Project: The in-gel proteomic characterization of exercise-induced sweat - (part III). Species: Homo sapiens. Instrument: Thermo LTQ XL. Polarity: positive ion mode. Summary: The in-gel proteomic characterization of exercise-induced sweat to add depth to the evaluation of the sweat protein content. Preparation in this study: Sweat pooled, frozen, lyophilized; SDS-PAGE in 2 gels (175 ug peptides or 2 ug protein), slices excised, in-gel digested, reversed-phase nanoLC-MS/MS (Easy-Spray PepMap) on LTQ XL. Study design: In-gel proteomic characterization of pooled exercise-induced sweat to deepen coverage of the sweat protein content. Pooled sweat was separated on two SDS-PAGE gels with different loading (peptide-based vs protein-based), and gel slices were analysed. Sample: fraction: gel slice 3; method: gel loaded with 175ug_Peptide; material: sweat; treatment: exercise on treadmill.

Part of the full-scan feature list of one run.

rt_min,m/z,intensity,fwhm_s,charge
23.53,1673.153,1.1e4,55,1
23.53,1454.074,1.0e4,46,2
23.53,1691.717,9.7e3,55,-
23.53,1417.057,9.0e3,46,1
23.53,1067.420,8.5e3,46,3
23.53,1673.653,8.3e3,46,-
23.53,1706.710,7.6e3,64,-
23.53,1455.579,6.1e3,46,2
23.53,1115.435,5.9e3,64,-
23.53,495.182,5.8e3,64,-
23.53,1222.536,5.7e3,37,-
23.53,1121.467,3.6e3,46,-
23.53,731.273,3.4e3,64,-
23.53,353.146,2.1e3,58,-
23.69,1099.712,5.1e3,55,-
23.69,459.007,4.5e3,126,-
23.85,874.448,9.2e3,126,-
23.85,1074.746,4.9e3,46,-
23.85,809.442,4.6e3,91,-
23.85,502.970,3.6e3,73,-
24.00,888.451,1.9e4,36,2
24.00,829.407,1.9e4,246,-
24.00,381.214,1.6e4,55,-
24.00,353.219,1.5e4,45,-
24.00,353.158,1.5e4,27,-
24.00,501.267,1.5e4,36,-
24.00,454.205,1.1e4,36,-
24.00,480.282,1.1e4,27,-
24.00,899.943,1.0e4,36,1
24.00,954.464,9.8e3,54,-
24.00,355.235,8.3e3,36,-
24.00,553.273,6.5e3,45,-
24.00,708.140,5.9e3,267,-
24.00,1614.122,4.7e3,63,2
24.00,457.057,4.1e3,126,-
24.00,452.287,4.0e3,36,-
24.00,425.215,3.9e3,73,-
24.00,466.999,3.6e3,101,-
24.15,382.209,2.2e4,45,-
24.15,685.437,2.0e4,45,1
24.15,484.068,1.8e4,122,-
24.15,1173.513,1.8e4,45,1
24.15,1202.464,1.7e4,36,-
24.15,356.146,1.7e4,54,-
24.15,595.242,1.6e4,36,-
24.15,564.289,1.6e4,36,-
24.15,999.513,1.5e4,45,-
24.15,608.265,1.4e4,45,-
24.15,399.236,1.2e4,45,-
24.15,472.277,1.2e4,45,-
24.15,621.212,1.1e4,27,-
24.15,355.162,1.0e4,36,-
24.15,427.231,9.0e3,64,-
24.15,496.288,8.2e3,36,-
24.15,736.364,8.0e3,36,-
24.15,890.462,7.6e3,36,-
24.15,394.135,7.3e3,64,-
24.15,357.214,6.6e3,54,-
24.15,397.220,6.2e3,45,-
24.15,1094.056,4.6e3,55,-
24.15,423.055,4.4e3,91,-
24.15,682.906,3.0e3,100,-
24.30,1180.483,2.2e4,45,-
24.30,587.259,2.0e4,36,-
24.30,479.262,1.4e4,45,-
24.30,1171.536,1.2e4,45,-
24.30,479.223,1.2e4,54,-
24.30,753.390,1.1e4,45,-
24.30,1187.501,1.0e4,45,-
24.30,583.262,9.6e3,64,2
24.30,1193.519,8.8e3,45,-
24.30,1219.437,8.6e3,36,-
24.30,375.224,6.8e3,36,-
24.30,586.271,6.8e3,45,-
24.30,1209.481,5.6e3,64,-
24.30,598.250,5.5e3,36,-
24.30,564.276,5.0e3,82,-
24.30,603.228,4.0e3,45,-
24.30,459.015,3.7e3,63,-
24.30,488.982,3.2e3,100,-
24.45,807.401,1.3e4,75,-
24.45,454.267,4.2e3,55,-
24.45,582.287,3.7e3,146,-
24.59,1128.625,7.3e3,45,-
24.74,1003.519,8.5e3,57,-
24.90,397.172,2.1e4,84,-
24.90,603.347,1.6e4,75,-
24.90,996.938,1.4e4,93,-
24.90,396.188,1.3e4,111,-
24.90,414.199,6.9e3,57,-
25.06,1334.849,1.9e4,30,-
25.23,421.060,2.2e4,148,-
25.23,1690.714,2.1e4,47,1
25.23,1190.481,1.9e4,66,2
25.23,679.218,1.8e4,75,-
25.23,1186.431,1.4e4,66,-
25.23,1611.112,1.4e4,47,-
25.23,454.156,1.2e4,84,-
25.23,1138.497,1.1e4,93,-
25.23,893.327,1.1e4,93,-
25.23,1182.757,1.0e4,65,-
25.23,1673.149,5.2e3,57,-
25.39,1165.119,2.2e4,47,-
25.39,1271.507,2.0e4,66,2
25.39,948.468,1.7e4,55,1
25.39,1519.097,1.5e4,38,-
25.39,388.122,1.4e4,66,-
25.39,1706.713,1.2e4,75,1
25.39,1611.615,1.1e4,65,-
25.39,643.414,9.7e3,83,-
25.39,698.262,9.2e3,38,-
25.39,1209.389,8.9e3,47,-
25.39,1783.617,8.5e3,56,-
25.39,1199.413,8.0e3,103,1
25.39,970.450,7.2e3,73,-
25.39,803.294,6.1e3,47,-
25.55,917.404,2.1e4,45,1
25.55,1141.588,2.1e4,46,-
25.55,880.456,1.9e4,75,-
25.55,888.451,1.8e4,56,-
25.55,1204.069,1.4e4,46,-
25.55,1852.768,1.2e4,74,-
25.55,1173.114,1.2e4,46,3
25.55,359.193,1.2e4,82,-
25.55,1211.393,1.1e4,46,-
25.55,908.456,1.1e4,45,-
25.55,1198.745,1.0e4,55,-
25.55,1334.514,9.2e3,75,-
25.55,1613.617,8.5e3,57,2
25.55,371.229,7.7e3,75,-
25.55,440.251,7.6e3,54,-
25.55,407.167,5.0e3,166,-
25.70,806.421,1.7e4,45,-
25.70,798.379,1.6e4,103,-
25.70,1431.555,1.5e4,46,-
25.70,822.443,1.5e4,54,-
25.70,1193.758,1.4e4,55,-
25.70,368.230,1.4e4,45,-
25.70,1180.774,1.3e4,46,-
25.70,1759.164,1.3e4,55,1
25.70,1759.668,1.2e4,46,2
25.70,980.404,9.4e3,55,-
25.70,1206.406,9.3e3,82,-
25.70,1046.460,8.1e3,54,-
25.70,837.307,7.9e3,82,-
25.70,608.319,4.1e3,63,-
25.84,1132.528,6.4e3,94,-
25.84,1188.103,6.2e3,73,-
25.84,562.299,6.2e3,64,-
25.84,893.253,4.4e3,73,-
25.99,856.526,1.8e4,46,-
25.99,1012.466,1.7e4,46,1
25.99,870.506,1.4e4,74,-
25.99,814.375,1.3e4,45,1
25.99,828.340,1.2e4,46,-
25.99,361.198,1.1e4,74,-
25.99,355.235,1.1e4,45,-
25.99,588.325,1.1e4,55,-
25.99,1034.449,8.3e3,46,-
25.99,824.356,7.9e3,46,-
25.99,858.286,6.8e3,82,-
25.99,1006.479,6.1e3,203,-
25.99,942.482,5.6e3,54,-
26.15,711.395,1.7e4,64,-
26.15,531.304,1.5e4,74,-
26.15,614.341,8.3e3,55,-
26.30,513.315,9.9e3,129,-
26.30,1028.430,7.0e3,27,-
26.45,628.306,1.4e4,27,-
26.45,870.542,1.3e4,37,-
26.45,400.986,4.6e3,156,-
26.60,1104.501,1.7e4,46,-
26.60,717.372,1.3e4,46,-
26.60,540.315,9.3e3,64,-
26.60,372.225,5.7e3,83,-
26.76,808.355,1.5e4,64,-
26.76,369.178,8.8e3,64,-
26.91,475.013,1.1e4,229,-
26.91,415.037,4.2e3,74,-
26.91,1501.652,4.1e3,64,-
27.07,445.314,1.0e4,83,-
27.22,1382.525,1.4e4,37,-
27.22,1383.863,1.2e4,46,-
27.22,1745.169,1.2e4,28,-
27.22,1169.122,6.1e3,37,-
27.22,1424.060,6.0e3,74,2
27.22,1747.175,5.7e3,55,-
27.22,501.233,3.9e3,101,-
27.38,1251.671,2.0e4,73,-
27.38,1329.647,1.5e4,37,-
27.38,1141.588,1.4e4,28,1
27.38,890.929,1.2e4,46,-
27.38,393.298,4.8e3,119,-
27.38,724.117,4.5e3,83,-
27.53,1338.705,2.2e4,37,-
27.53,480.209,1.7e4,37,-
27.53,607.273,1.4e4,37,-
27.53,427.303,8.9e3,201,-
27.53,579.278,6.2e3,37,-
27.53,418.996,4.7e3,183,-
